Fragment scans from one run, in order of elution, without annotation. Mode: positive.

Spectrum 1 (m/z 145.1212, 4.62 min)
strong (>30%): 145.1196
medium (5-30%): 89.0631 97.1011 116.0715 121.9638 122.9641 127.1072

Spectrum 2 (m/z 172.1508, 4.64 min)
strong (>30%): 114.0930 128.1079 142.1255 156.1376 168.1355
medium (5-30%): 95.0742 100.0738 128.1630 129.1069 154.1218 169.1363 170.1428 172.1516
weak (<5%): 150.0122

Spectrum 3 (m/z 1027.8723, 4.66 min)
strong (>30%): 240.2308 343.2940 685.5818
medium (5-30%): 241.2346 344.2988 686.5834

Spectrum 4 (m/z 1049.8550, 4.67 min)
strong (>30%): 240.2225 365.2743 707.5564 708.5557
medium (5-30%): 223.1304 262.2191 299.3024 307.2596 333.1445 343.2971 366.2930 471.2227 501.2652 676.4257 690.4141 708.5994 738.4000 794.4601 1034.5164 1047.6764
weak (<5%): 365.9570 448.6592

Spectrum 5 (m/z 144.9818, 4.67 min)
strong (>30%): 121.9625 144.9834
medium (5-30%): 103.9552 123.9626 131.9576
weak (<5%): 125.9545

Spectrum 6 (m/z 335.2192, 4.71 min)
strong (>30%): 165.0938 181.1185 221.1189 329.1892 333.2448
medium (5-30%): 320.0405

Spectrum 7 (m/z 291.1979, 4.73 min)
strong (>30%): 273.1887 274.1917
medium (5-30%): 291.1979
weak (<5%): 83.0856 214.1734 246.2108

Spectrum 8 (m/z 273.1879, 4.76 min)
strong (>30%): 273.1871
medium (5-30%): 107.0782 109.0997 125.1275 135.1160 183.1195 185.0990 231.1406 240.2240 241.2285 245.1960 246.2024 271.2769

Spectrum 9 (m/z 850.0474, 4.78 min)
strong (>30%): 807.9984 850.0470
medium (5-30%): 359.9407 543.9624 675.9754 809.0071
weak (<5%): 175.9853 451.9529 460.9854 523.9575 563.9630 583.9799

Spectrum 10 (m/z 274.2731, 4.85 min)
strong (>30%): 274.2701
medium (5-30%): 106.0800 117.0457 167.0367 174.8027 213.2350 255.1304 256.2000

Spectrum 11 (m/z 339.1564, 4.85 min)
strong (>30%): 339.1526
medium (5-30%): 215.1261 239.1656 268.1010 275.2337 297.2095 297.2593 337.0920 337.1890
weak (<5%): 280.1650

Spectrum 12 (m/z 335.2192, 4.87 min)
strong (>30%): 335.2171
medium (5-30%): 224.1063
weak (<5%): 85.0991 111.1135 167.0656 208.9823 249.1475 312.1906 313.1907 314.2061 331.2169 333.1315 333.2024 333.2787

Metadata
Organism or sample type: Homo sapiens
Mass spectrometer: maXis
Preparation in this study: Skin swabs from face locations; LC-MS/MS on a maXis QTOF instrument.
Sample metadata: material: facial skin swab; time: day 14, 84 hours after use; treatment: Colgate facial cleanser
Data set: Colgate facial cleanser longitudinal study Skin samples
